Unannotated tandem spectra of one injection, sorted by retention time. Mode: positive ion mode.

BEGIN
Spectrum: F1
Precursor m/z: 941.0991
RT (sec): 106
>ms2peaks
318.1154   0.023
320.0783   1.000
321.0784   0.188
322.0764   0.043
622.0418   0.025
644.0116   0.417
645.0144   0.079
END

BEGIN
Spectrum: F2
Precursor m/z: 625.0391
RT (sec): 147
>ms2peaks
393.9706   0.025
475.9929   0.022
477.9888   0.044
540.0059   0.111
558.0161   0.036
622.0287   1.000
623.0316   0.172
END

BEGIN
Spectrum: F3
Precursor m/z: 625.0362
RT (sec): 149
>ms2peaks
393.9707   0.023
455.9864   0.020
475.9938   0.026
477.9893   0.043
540.0064   0.116
558.0164   0.037
622.0289   1.000
623.0317   0.177
END

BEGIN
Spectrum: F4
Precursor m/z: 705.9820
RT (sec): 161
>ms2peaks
602.0229   0.056
603.0264   0.054
622.0331   0.068
644.0123   1.000
645.0106   0.219
705.9797   0.182
END

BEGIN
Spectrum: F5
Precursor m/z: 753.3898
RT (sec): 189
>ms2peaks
115.0378   0.018
134.9997   0.033
175.1186   0.116
176.1178   0.019
183.1496   0.066
211.1401   0.025
271.1756   0.032
368.2304   0.119
369.1382   0.097
369.2379   0.034
385.2567   0.028
513.3189   0.041
711.3644   0.019
753.3921   1.000
END

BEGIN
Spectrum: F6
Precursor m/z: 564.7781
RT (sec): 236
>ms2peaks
84.0455   0.227
101.0749   0.170
110.0692   0.313
129.1018   0.145
136.0747   0.284
215.1378   0.500
217.1368   0.321
226.1204   0.234
234.1319   0.163
261.1230   0.344
263.1389   1.000
357.1509   0.179
382.1918   0.176
467.2625   0.197
END

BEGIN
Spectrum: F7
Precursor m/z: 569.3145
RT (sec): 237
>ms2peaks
70.0645   0.039
130.1013   0.058
199.1033   0.038
227.1037   0.042
569.3148   1.000
END

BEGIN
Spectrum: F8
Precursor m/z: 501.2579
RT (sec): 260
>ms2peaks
70.0662   0.266
120.0803   0.210
136.0750   0.283
155.0800   0.597
183.1482   0.441
213.0877   0.341
217.1333   0.191
230.1130   1.000
231.1165   0.257
233.1277   0.196
245.1284   0.201
252.1391   0.347
261.1227   0.222
337.2222   0.405
END

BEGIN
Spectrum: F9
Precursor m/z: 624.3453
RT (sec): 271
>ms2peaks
393.9711   0.022
475.9946   0.024
477.9893   0.042
540.0062   0.108
558.0175   0.036
622.0289   1.000
END

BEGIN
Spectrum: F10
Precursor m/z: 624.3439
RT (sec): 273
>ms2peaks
393.9711   0.021
475.9937   0.022
477.9888   0.042
540.0059   0.109
558.0163   0.033
622.0286   1.000
END

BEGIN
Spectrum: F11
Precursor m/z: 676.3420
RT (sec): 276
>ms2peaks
70.0643   0.141
120.0815   0.076
129.1016   0.093
166.0886   0.115
169.1364   0.083
181.0942   0.115
201.1078   0.084
213.1226   0.117
217.1330   0.114
226.1538   0.182
263.1374   1.000
264.1427   0.202
355.0462   0.088
376.1730   0.111
END

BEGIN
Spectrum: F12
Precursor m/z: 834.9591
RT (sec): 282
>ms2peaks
70.0636   0.133
136.0751   0.642
169.1337   0.229
181.0965   0.417
197.1262   0.251
229.1543   0.677
264.1344   0.132
275.1013   0.216
292.1283   1.000
293.1339   0.158
421.1733   0.795
625.3788   0.218
730.3683   0.132
834.9615   0.518
END

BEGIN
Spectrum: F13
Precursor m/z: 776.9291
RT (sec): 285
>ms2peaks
230.1117   0.185
245.1128   1.000
246.1174   0.136
296.1989   0.186
298.1848   0.085
331.1607   0.112
342.1820   0.131
395.2658   0.109
455.2719   0.086
472.2894   0.103
583.3240   0.313
584.3329   0.112
707.4088   0.154
725.4135   0.139
END

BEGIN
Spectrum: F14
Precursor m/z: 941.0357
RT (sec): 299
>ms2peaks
136.0753   0.515
169.1336   0.190
181.0966   0.302
197.1283   0.190
231.1702   0.225
292.1286   0.972
421.1715   0.714
422.1752   0.178
441.3066   0.331
730.3762   0.226
730.9532   0.179
825.9527   0.187
826.4547   0.183
941.0349   1.000
END

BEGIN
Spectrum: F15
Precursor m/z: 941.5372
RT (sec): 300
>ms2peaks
136.0752   0.622
169.1329   0.216
181.0970   0.423
197.1283   0.223
211.1440   0.225
231.1699   0.216
275.1023   0.203
292.1292   1.000
421.1721   0.679
441.3064   0.302
730.3778   0.188
730.9517   0.162
826.4562   0.155
941.5360   0.829
END

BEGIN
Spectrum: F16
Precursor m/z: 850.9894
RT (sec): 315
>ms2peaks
70.0658   0.164
86.0959   0.221
169.1327   1.000
183.1481   0.392
211.1426   0.426
231.1703   0.583
338.1327   0.469
409.2070   0.653
410.2104   0.241
437.2038   0.996
438.2043   0.362
441.3078   0.492
550.2850   0.270
607.3112   0.183
END

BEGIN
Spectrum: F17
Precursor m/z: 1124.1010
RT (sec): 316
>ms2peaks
199.1068   0.244
227.1021   0.676
249.1256   0.268
296.1983   0.291
326.1713   0.458
342.1795   0.237
455.2669   0.363
475.2224   1.000
476.2233   0.221
537.3053   0.221
583.3245   0.865
584.3235   0.368
638.3539   0.365
1057.5386   0.344
END

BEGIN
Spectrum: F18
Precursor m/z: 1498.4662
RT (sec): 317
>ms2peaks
199.1071   0.084
227.1032   0.315
249.1261   0.095
326.1701   0.356
455.2663   0.113
475.2226   1.000
476.2235   0.202
583.3232   0.407
584.3258   0.144
603.2845   0.111
1032.6115   0.081
1057.5370   0.474
1058.5416   0.242
1059.5487   0.112
END

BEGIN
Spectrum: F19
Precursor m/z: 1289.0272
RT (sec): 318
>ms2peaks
199.1082   0.115
227.1010   0.381
326.1694   0.380
375.2165   0.114
455.2675   0.122
475.2226   1.000
476.2260   0.206
583.3270   0.542
584.3259   0.205
887.9696   0.086
1032.6097   0.086
1057.5408   0.251
1058.5422   0.140
1059.5453   0.139
END

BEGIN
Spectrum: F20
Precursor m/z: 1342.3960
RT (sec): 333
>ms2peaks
227.1033   0.478
300.1922   0.209
326.1724   0.442
340.1649   0.135
455.2630   0.138
475.2206   1.000
476.2249   0.299
583.3247   0.644
584.3281   0.220
638.3483   0.227
1032.6041   0.234
1033.6066   0.163
1057.5386   0.477
1058.5457   0.215
END

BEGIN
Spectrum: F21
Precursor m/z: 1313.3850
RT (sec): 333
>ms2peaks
227.1029   0.475
326.1702   0.479
340.1592   0.147
455.2650   0.145
475.2213   1.000
476.2231   0.289
583.3224   0.624
620.3434   0.138
638.3492   0.185
984.5532   0.206
1032.6140   0.208
1033.6147   0.150
1057.5333   0.409
1058.5393   0.212
END

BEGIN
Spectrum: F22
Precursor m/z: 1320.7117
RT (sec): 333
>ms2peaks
213.1567   0.121
227.1025   0.264
326.1737   0.220
340.1593   0.187
475.2230   1.000
476.2274   0.286
583.3242   0.200
1032.6130   0.140
1033.6194   0.119
1056.0591   0.239
1056.5579   0.131
1057.0669   0.135
1057.5588   0.188
1058.5438   0.159
END

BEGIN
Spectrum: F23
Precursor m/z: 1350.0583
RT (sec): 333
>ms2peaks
201.1237   0.247
227.1039   0.369
300.1924   0.333
326.1726   0.437
463.2522   0.196
475.2231   1.000
476.2243   0.283
583.3242   0.362
1056.0630   0.288
1056.5640   0.305
1057.0680   0.187
1057.5381   0.431
1058.5332   0.212
1079.5245   0.219
END

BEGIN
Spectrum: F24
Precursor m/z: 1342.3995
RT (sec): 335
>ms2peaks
227.1023   0.401
300.1927   0.122
326.1715   0.517
455.2648   0.227
463.2569   0.147
475.2225   1.000
476.2215   0.287
583.3191   0.567
584.3234   0.261
638.3490   0.268
968.0148   0.145
1032.6022   0.183
1057.5325   0.367
1058.5393   0.204
END

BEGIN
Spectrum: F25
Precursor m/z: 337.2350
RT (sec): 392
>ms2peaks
335.2185   0.211
337.2336   1.000
END

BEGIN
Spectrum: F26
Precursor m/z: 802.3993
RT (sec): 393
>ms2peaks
122.0600   0.101
140.0694   0.097
152.0694   0.154
188.0927   0.080
220.0364   0.129
294.0739   0.083
337.2739   1.000
338.2748   0.199
538.2945   0.234
539.2937   0.087
556.3030   0.963
557.3068   0.267
586.3127   0.126
604.3257   0.086
END

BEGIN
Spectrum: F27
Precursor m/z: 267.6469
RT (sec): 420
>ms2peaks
86.0944   0.277
104.1072   0.559
112.9880   0.193
118.9207   0.347
124.9989   0.814
130.9967   0.149
136.9283   0.464
154.9412   0.212
162.9469   0.503
180.9581   0.195
184.0727   1.000
198.9664   0.220
240.0338   0.163
240.0978   0.441
END

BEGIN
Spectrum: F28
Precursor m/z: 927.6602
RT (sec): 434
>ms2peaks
317.1775   0.442
318.1824   0.091
335.1896   1.000
336.1913   0.173
341.2057   0.184
353.1980   0.657
354.2015   0.138
544.3391   0.113
595.4037   0.526
596.4030   0.136
613.4184   0.182
614.4301   0.054
631.4243   0.160
632.4231   0.060
END

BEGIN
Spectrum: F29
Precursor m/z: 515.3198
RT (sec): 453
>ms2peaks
97.0638   0.073
134.9999   0.044
184.0733   0.198
459.2474   0.076
515.3203   1.000
END

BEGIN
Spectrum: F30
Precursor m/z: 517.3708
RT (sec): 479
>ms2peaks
104.1076   0.064
135.0027   0.049
184.0701   0.175
459.2301   0.055
517.3723   1.000
END

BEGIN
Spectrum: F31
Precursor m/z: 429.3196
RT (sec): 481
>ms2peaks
90.9779   0.036
311.2973   0.189
312.3034   0.054
429.3199   1.000
END

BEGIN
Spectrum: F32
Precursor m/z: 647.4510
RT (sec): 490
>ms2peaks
184.0729   0.162
317.2098   0.051
353.2306   0.145
644.0130   0.052
647.4460   1.000
END

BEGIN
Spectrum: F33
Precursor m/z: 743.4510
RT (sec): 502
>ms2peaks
184.0734   1.000
549.2775   0.048
743.4462   0.198
END

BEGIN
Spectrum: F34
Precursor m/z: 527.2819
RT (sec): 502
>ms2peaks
215.0150   0.107
313.2726   0.614
314.2777   0.132
339.2190   0.044
439.2664   0.108
440.2693   0.090
485.2716   0.065
525.2854   0.050
527.2825   1.000
END

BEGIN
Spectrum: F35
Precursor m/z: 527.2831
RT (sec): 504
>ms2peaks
97.1000   0.029
121.1009   0.035
215.0145   0.092
289.0504   0.025
313.2732   0.365
314.2741   0.100
423.2751   0.025
439.2597   0.037
485.2622   0.028
527.2829   1.000
END

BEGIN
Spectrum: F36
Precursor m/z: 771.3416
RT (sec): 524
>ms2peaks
150.9996   0.144
184.0731   1.000
341.3055   0.116
347.2935   0.114
437.2898   0.093
459.2757   0.185
477.2824   0.252
478.2869   0.092
519.2951   0.077
537.2995   0.196
538.3132   0.071
579.3163   0.189
580.3142   0.069
771.3431   0.380
END

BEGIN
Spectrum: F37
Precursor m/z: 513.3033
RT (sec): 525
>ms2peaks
95.0842   0.032
109.1018   0.032
135.0033   0.037
184.0749   0.049
283.2704   0.036
341.3050   0.483
342.3075   0.119
381.2932   0.034
511.3204   0.040
513.3026   1.000
END

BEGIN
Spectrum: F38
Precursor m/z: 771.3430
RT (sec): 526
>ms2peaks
86.0957   0.052
150.9994   0.116
184.0722   1.000
195.0025   0.044
257.0299   0.048
433.2971   0.038
437.2944   0.039
459.2720   0.103
463.3059   0.076
464.3056   0.037
477.2844   0.098
537.3032   0.081
579.3112   0.082
771.3417   0.179
END

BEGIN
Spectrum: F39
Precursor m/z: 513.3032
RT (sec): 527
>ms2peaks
164.0778   0.069
181.0833   0.062
341.3087   0.402
342.3056   0.140
381.3029   0.054
513.3024   1.000
END

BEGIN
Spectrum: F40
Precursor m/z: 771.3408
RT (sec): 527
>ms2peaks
150.9999   0.172
184.0732   1.000
341.3039   0.081
347.2911   0.071
437.2874   0.128
459.2734   0.233
463.3006   0.296
477.2827   0.217
478.2821   0.089
519.2978   0.074
537.3023   0.097
579.3165   0.248
580.3153   0.073
771.3379   0.335
END

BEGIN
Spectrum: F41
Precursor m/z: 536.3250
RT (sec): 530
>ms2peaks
102.9783   0.048
120.9877   0.043
309.2763   0.057
329.0888   0.046
437.2973   0.043
536.3225   1.000
END

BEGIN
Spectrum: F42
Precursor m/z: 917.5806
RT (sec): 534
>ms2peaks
283.0203   0.042
810.5827   0.027
917.5782   1.000
END

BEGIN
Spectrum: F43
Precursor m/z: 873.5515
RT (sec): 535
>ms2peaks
184.0721   0.061
185.0770   0.033
605.5463   0.052
606.5588   0.045
627.5309   0.054
751.5142   0.080
810.5965   0.166
811.6048   0.131
812.6066   0.063
873.5557   1.000
END

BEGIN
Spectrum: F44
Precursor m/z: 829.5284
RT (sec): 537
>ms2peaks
184.0746   0.495
745.4788   0.055
829.5272   1.000
END

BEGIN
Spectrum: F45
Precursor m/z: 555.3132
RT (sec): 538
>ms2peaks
199.1298   0.040
215.0145   0.108
237.1107   0.054
341.3038   0.384
342.3062   0.073
381.2929   0.048
467.3019   0.196
468.3030   0.068
513.3036   0.116
514.3036   0.047
551.6340   0.100
552.6330   0.236
553.6354   0.042
555.3130   1.000
END

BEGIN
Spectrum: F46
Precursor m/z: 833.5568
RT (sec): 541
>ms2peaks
146.9809   0.044
184.0737   0.502
279.0092   0.079
575.4995   0.039
577.2959   0.058
601.2963   0.051
747.4900   0.056
774.5588   0.039
775.5911   0.050
777.5405   0.035
833.5599   1.000
END

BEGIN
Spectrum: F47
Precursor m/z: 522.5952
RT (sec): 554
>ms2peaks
135.0040   0.040
177.0879   0.038
184.0725   0.218
270.3177   0.050
522.6010   1.000
END

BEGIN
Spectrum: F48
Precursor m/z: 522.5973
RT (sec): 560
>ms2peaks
86.0941   0.055
135.0032   0.038
137.0560   0.043
184.0724   0.175
184.8902   0.043
337.2722   0.047
364.2020   0.044
481.2465   0.089
522.5969   1.000
END

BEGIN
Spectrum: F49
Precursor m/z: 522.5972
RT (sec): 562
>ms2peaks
104.1066   0.054
184.0723   0.219
237.1167   0.029
522.5972   1.000
END

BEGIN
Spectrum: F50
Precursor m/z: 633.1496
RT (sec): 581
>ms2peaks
184.8900   0.044
223.0620   0.057
237.1078   0.040
283.2651   0.045
285.0102   0.038
287.0083   0.028
299.0567   0.035
301.0583   0.036
311.2901   0.044
355.0685   0.048
357.0653   0.083
371.0888   0.028
633.1516   1.000
END

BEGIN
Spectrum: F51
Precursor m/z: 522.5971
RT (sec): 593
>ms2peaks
82.9462   0.026
104.1069   0.034
184.0727   0.121
184.8873   0.026
203.1009   0.021
263.0916   0.025
270.3119   0.029
298.3473   0.021
364.2042   0.023
519.3286   0.022
522.5975   1.000
END

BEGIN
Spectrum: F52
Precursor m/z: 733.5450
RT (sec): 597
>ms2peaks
181.0826   0.071
184.0731   1.000
184.8853   0.056
304.2664   0.069
321.1623   0.058
339.2850   0.083
340.2985   0.052
733.5449   0.567
END

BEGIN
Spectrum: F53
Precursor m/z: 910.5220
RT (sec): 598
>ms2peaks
184.0743   0.054
283.0168   0.522
303.9802   0.066
305.9793   1.000
306.9843   0.198
307.9885   0.063
631.5761   0.068
908.5464   0.059
910.5222   0.513
END

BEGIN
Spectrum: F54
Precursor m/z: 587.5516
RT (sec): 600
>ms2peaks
184.0742   0.051
184.8874   0.115
242.8434   0.050
529.4485   0.047
558.0164   0.111
585.4456   0.094
587.5479   1.000
END

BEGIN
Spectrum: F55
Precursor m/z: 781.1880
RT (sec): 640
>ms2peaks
146.9809   0.036
149.0457   0.032
181.0849   0.031
184.0748   0.074
223.0627   0.043
224.0672   0.027
299.0608   0.047
341.0128   0.028
355.0674   0.103
356.0699   0.067
357.0672   0.048
358.0626   0.031
359.0251   0.040
781.1904   1.000
END

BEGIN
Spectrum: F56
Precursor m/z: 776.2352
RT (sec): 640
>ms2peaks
184.0727   0.572
223.0635   0.286
281.0527   0.293
285.0083   0.167
297.0846   0.150
299.0614   0.291
341.0182   0.271
355.0694   1.000
356.0679   0.446
357.0666   0.282
359.0293   0.333
360.0300   0.138
371.0997   0.318
429.0870   0.258
END

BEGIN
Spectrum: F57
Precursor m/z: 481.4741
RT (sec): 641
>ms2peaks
123.0430   0.119
181.0827   0.084
198.1841   0.073
225.2320   0.191
226.2163   1.000
227.2175   0.165
237.1129   0.088
243.2430   0.122
281.2968   0.089
282.2798   0.856
283.2835   0.213
299.3009   0.165
310.3156   0.088
479.2325   0.081
END

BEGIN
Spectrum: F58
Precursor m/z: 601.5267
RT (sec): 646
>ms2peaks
123.0430   0.057
179.0668   0.058
237.1104   0.069
251.1285   0.060
341.1575   0.075
599.4693   0.065
599.5012   0.079
601.5272   1.000
END

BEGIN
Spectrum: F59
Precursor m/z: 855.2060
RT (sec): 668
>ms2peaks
223.0617   0.091
281.0474   0.078
285.0098   0.078
299.0611   0.083
355.0699   0.263
356.0717   0.177
357.0694   0.247
359.0277   0.089
360.0260   0.062
371.1013   0.061
372.1048   0.063
373.0991   0.104
430.0871   0.065
855.2079   1.000
END

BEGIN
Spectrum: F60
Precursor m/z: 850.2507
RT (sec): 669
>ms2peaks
149.0442   0.086
223.0654   0.221
281.0511   0.151
285.0098   0.188
299.0632   0.242
341.0187   0.155
355.0711   1.000
356.0725   0.321
357.0678   0.178
359.0303   0.246
371.0993   0.378
372.1056   0.093
429.0865   0.175
445.1190   0.083
END

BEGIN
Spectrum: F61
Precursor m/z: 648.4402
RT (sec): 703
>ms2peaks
123.0417   0.059
163.0718   0.054
217.1021   0.043
237.1067   0.079
329.1557   0.071
341.1528   0.038
585.4663   0.053
645.5516   0.080
646.5171   0.052
648.4402   1.000
END

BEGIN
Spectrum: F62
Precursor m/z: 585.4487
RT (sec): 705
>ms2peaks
123.0415   0.167
181.0822   0.071
193.0816   0.101
197.0771   0.137
209.0746   0.079
211.0947   0.067
237.1113   0.110
255.1224   0.078
309.1299   0.068
325.1611   0.099
529.3812   0.059
582.9026   0.070
583.3185   0.106
585.4491   1.000
END

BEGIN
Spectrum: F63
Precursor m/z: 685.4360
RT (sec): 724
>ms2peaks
685.4363   1.000
END

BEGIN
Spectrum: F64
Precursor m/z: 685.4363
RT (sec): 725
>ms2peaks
685.4362   1.000
END

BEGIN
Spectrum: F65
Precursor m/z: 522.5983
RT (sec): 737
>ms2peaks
123.0430   0.044
137.0558   0.033
179.0679   0.041
181.0830   0.028
209.0770   0.059
221.1144   0.044
223.0969   0.052
235.0986   0.030
237.1123   0.081
279.1235   0.050
293.1361   0.045
298.3521   0.037
519.3463   0.075
522.5971   1.000
END

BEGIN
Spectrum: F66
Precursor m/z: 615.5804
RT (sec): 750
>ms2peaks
121.0655   0.025
123.0416   0.059
181.0825   0.031
217.1033   0.027
219.0983   0.030
221.1138   0.023
255.1125   0.023
295.1533   0.022
323.1404   0.023
329.1551   0.034
613.3038   0.024
613.4335   0.023
613.5488   0.057
615.5802   1.000
END

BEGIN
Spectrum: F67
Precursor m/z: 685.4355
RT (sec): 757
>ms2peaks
123.0410   0.059
163.0746   0.032
181.0822   0.037
197.0778   0.051
237.1101   0.045
295.1554   0.034
323.1459   0.033
325.1602   0.033
365.1989   0.034
683.3411   0.045
683.4316   0.049
683.6387   0.045
685.4371   1.000
END

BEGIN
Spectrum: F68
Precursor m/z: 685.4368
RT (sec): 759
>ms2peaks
123.0417   0.077
137.0568   0.066
181.0853   0.056
223.0894   0.047
237.1123   0.052
295.1485   0.045
369.1919   0.034
683.6410   0.047
685.4338   1.000
END

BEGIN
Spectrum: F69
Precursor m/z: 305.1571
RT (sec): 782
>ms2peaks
167.9958   0.031
303.1400   0.153
303.3145   0.033
305.1567   1.000
END

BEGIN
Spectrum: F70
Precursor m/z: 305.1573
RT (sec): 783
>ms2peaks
167.9909   0.024
212.2365   0.032
303.1431   0.109
305.1565   1.000
END

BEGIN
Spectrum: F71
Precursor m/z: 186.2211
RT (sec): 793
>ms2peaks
98.9609   0.159
100.9570   0.108
114.9553   0.132
115.9626   0.090
116.9713   1.000
117.9764   0.096
118.9666   0.366
126.9666   0.491
127.9704   0.053
128.9612   0.141
132.9654   0.129
148.9620   0.094
150.9566   0.086
186.2211   0.121
END

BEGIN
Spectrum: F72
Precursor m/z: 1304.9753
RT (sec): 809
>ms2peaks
622.0349   0.052
683.9511   0.213
684.9616   0.051
685.9495   0.145
686.9552   0.036
701.9636   1.000
702.9600   0.157
703.9581   0.428
704.9609   0.070
711.9538   0.203
713.9568   0.107
1304.9729   0.250
END

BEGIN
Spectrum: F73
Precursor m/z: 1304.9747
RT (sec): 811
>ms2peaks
622.0278   0.057
683.9521   0.177
685.9510   0.109
701.9616   1.000
702.9667   0.205
703.9586   0.263
704.9683   0.054
711.9547   0.151
712.9551   0.045
713.9534   0.116
1304.9735   0.221
END

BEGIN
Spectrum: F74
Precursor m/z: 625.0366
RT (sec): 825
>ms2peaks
393.9699   0.027
455.9878   0.020
475.9939   0.026
477.9890   0.045
540.0059   0.118
558.0164   0.038
622.0286   1.000
623.0312   0.177
END

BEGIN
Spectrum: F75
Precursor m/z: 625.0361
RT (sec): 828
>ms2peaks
393.9710   0.022
455.9884   0.020
475.9922   0.022
477.9888   0.041
540.0063   0.115
558.0164   0.035
622.0289   1.000
623.0317   0.173
END

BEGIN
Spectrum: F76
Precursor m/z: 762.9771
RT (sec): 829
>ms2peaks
140.0679   1.000
141.0717   0.065
540.0141   0.101
602.0391   0.078
622.0287   0.054
644.0031   0.056
677.9630   0.294
678.9628   0.115
693.9554   0.073
695.9703   0.234
696.9844   0.081
721.9538   0.355
739.9705   0.190
740.9673   0.073
END

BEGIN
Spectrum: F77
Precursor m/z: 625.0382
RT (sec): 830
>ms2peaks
393.9702   0.024
475.9935   0.027
477.9898   0.041
540.0066   0.118
558.0180   0.036
622.0289   1.000
623.0314   0.174
END

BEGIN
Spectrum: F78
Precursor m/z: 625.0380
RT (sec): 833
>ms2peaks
393.9705   0.026
455.9881   0.023
475.9945   0.023
477.9904   0.040
540.0060   0.114
558.0161   0.040
622.0287   1.000
623.0317   0.178
END

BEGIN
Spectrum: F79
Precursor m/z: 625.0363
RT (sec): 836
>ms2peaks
393.9704   0.023
455.9879   0.023
475.9942   0.025
477.9897   0.045
540.0059   0.115
558.0171   0.038
622.0289   1.000
623.0319   0.179
END

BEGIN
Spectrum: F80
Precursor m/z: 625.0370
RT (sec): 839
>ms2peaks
393.9694   0.021
455.9878   0.022
475.9947   0.023
477.9890   0.042
540.0052   0.108
558.0170   0.037
622.0288   1.000
623.0316   0.175
END

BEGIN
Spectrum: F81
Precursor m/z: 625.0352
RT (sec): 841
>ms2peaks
393.9713   0.027
455.9873   0.022
475.9945   0.026
477.9890   0.044
540.0060   0.109
558.0170   0.038
622.0288   1.000
623.0319   0.174
END

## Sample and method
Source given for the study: food metagenome
MS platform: maXis
Study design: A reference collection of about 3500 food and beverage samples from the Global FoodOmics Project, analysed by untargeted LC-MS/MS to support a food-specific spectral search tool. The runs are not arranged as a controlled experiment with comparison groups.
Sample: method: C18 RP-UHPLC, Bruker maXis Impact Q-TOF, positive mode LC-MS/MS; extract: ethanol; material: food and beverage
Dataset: Global Foodomics dataset 3500
Accession: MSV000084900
